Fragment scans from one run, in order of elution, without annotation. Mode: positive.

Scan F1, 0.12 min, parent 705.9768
320.9194 = 5
368.0199 = 6
391.0399 = 5
439.7721 = 5
448.8781 = 5
474.8936 = 5
522.9291 = 5
602.0143 = 16
603.0248 = 7
622.0291 = 8
633.9504 = 5
643.9208 = 5
644.0085 = 100
644.9627 = 8
645.0280 = 29
705.9764 = 38

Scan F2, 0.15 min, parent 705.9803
178.8856 = 6
290.9990 = 7
460.7886 = 7
480.7331 = 5
602.0158 = 20
622.0111 = 13
643.9208 = 5
644.0100 = 100
645.0278 = 19
646.0352 = 6
705.9861 = 22

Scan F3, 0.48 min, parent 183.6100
83.0583 = 11
93.0429 = 17
110.0696 = 100
111.0715 = 6

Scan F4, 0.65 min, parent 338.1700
84.0424 = 23
86.0951 = 5
102.0529 = 25
112.0852 = 41
113.0693 = 5
115.0849 = 10
130.0486 = 41
140.0791 = 11
148.0590 = 16
154.0858 = 8
157.1076 = 23
181.0957 = 20
183.1116 = 5
199.1075 = 41
200.1096 = 5
209.0898 = 9
215.1397 = 4
226.1157 = 7
227.1022 = 25
241.0811 = 11
241.1285 = 93
242.1319 = 11
258.1559 = 86
259.1588 = 12
269.1251 = 20
285.1700 = 5
286.1507 = 100
287.1523 = 14

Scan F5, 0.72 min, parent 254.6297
84.0427 = 4
86.0946 = 6
93.0425 = 9
95.0604 = 5
110.0688 = 100
111.0724 = 16
143.1185 = 9
167.1149 = 6
181.1073 = 6
195.1119 = 14
209.1049 = 8
227.1160 = 10

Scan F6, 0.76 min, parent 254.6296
93.0433 = 15
107.0506 = 7
110.0695 = 100
111.0697 = 6
112.1502 = 6
120.0756 = 12
122.0691 = 6
125.0686 = 14
136.0815 = 7
155.1016 = 8
162.0665 = 10
166.0578 = 5
167.1115 = 14
169.0617 = 5
172.1002 = 6
175.1235 = 8
178.1264 = 10
194.1257 = 9
194.1870 = 6
195.1135 = 38
198.1715 = 5
211.1046 = 6
211.1426 = 12
218.1546 = 6
227.1182 = 6
238.0618 = 6
238.1068 = 5
253.1156 = 5

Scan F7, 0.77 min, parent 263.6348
84.0436 = 14
86.0947 = 8
93.0405 = 4
96.0424 = 4
110.0698 = 100
111.0739 = 6
147.1121 = 6
209.1032 = 9
227.1142 = 13
244.1672 = 5

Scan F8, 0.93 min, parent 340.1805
110.0701 = 100
111.0715 = 5
120.0786 = 7
130.0481 = 15
147.0755 = 16
155.0919 = 61
158.0916 = 5
176.0814 = 7
186.0864 = 13
221.1032 = 15
227.1001 = 13
238.1291 = 5
244.1298 = 15
248.1137 = 10
249.0989 = 35
250.1000 = 5
253.1652 = 9
260.1163 = 12
266.1254 = 51
267.1281 = 9
287.1269 = 11
288.1092 = 45
289.1124 = 7
299.1698 = 5
305.1358 = 31
306.1321 = 7
323.1474 = 39
324.1494 = 7

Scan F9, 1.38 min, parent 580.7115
102.0528 = 5
130.0473 = 29
147.0739 = 20
153.0614 = 5
156.0992 = 11
171.0755 = 6
181.0588 = 6
183.1471 = 5
185.0531 = 15
199.0689 = 8
201.1208 = 100
202.1237 = 10
214.0536 = 5
229.1149 = 16
244.0915 = 8
245.0736 = 14
249.0876 = 5
254.1108 = 9
262.1010 = 11
264.0957 = 6
282.1058 = 7
330.1977 = 5
343.1233 = 5
355.1580 = 5
426.1587 = 5
444.1630 = 5
484.1945 = 5
573.2081 = 7

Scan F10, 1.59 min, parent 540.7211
86.0931 = 6
102.0528 = 5
130.0471 = 28
147.0737 = 18
156.0999 = 12
171.0725 = 7
181.0583 = 8
185.0528 = 13
199.0685 = 12
201.1221 = 100
202.1228 = 8
216.0999 = 5
217.0800 = 14
227.0650 = 10
228.0969 = 6
229.1169 = 20
244.0881 = 6
245.0764 = 14
245.1120 = 6
256.0891 = 9
262.0995 = 19
274.1045 = 8
282.1028 = 6
286.1019 = 5
286.1411 = 8
331.1603 = 9
332.1400 = 5
373.1711 = 7

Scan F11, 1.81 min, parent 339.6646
110.0694 = 15
130.0507 = 5
165.0769 = 8
168.0338 = 4
189.0758 = 8
190.0605 = 23
193.0687 = 12
217.0719 = 17
218.0516 = 4
235.0813 = 100
236.0882 = 11
259.0818 = 4
294.1189 = 8
304.1022 = 43
305.1038 = 7
322.1136 = 25

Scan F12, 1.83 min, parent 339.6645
84.0823 = 4
110.0675 = 10
129.1059 = 5
147.0773 = 6
147.1126 = 4
155.0888 = 6
165.0787 = 7
175.1055 = 5
185.0954 = 4
189.0802 = 10
190.0618 = 21
191.0647 = 6
193.0705 = 14
207.0825 = 5
217.0679 = 20
218.0548 = 11
219.0833 = 4
227.1008 = 6
235.0819 = 100
236.0881 = 10
276.1084 = 7
281.1487 = 4
294.1201 = 9
304.1025 = 31
305.0997 = 5
322.1104 = 19

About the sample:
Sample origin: Staphylococcus aureus
Mass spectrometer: impact
Strain: D592
Time: 3.00 h
Medium: CA-MHB
Method: positive polarity, MS2
Project: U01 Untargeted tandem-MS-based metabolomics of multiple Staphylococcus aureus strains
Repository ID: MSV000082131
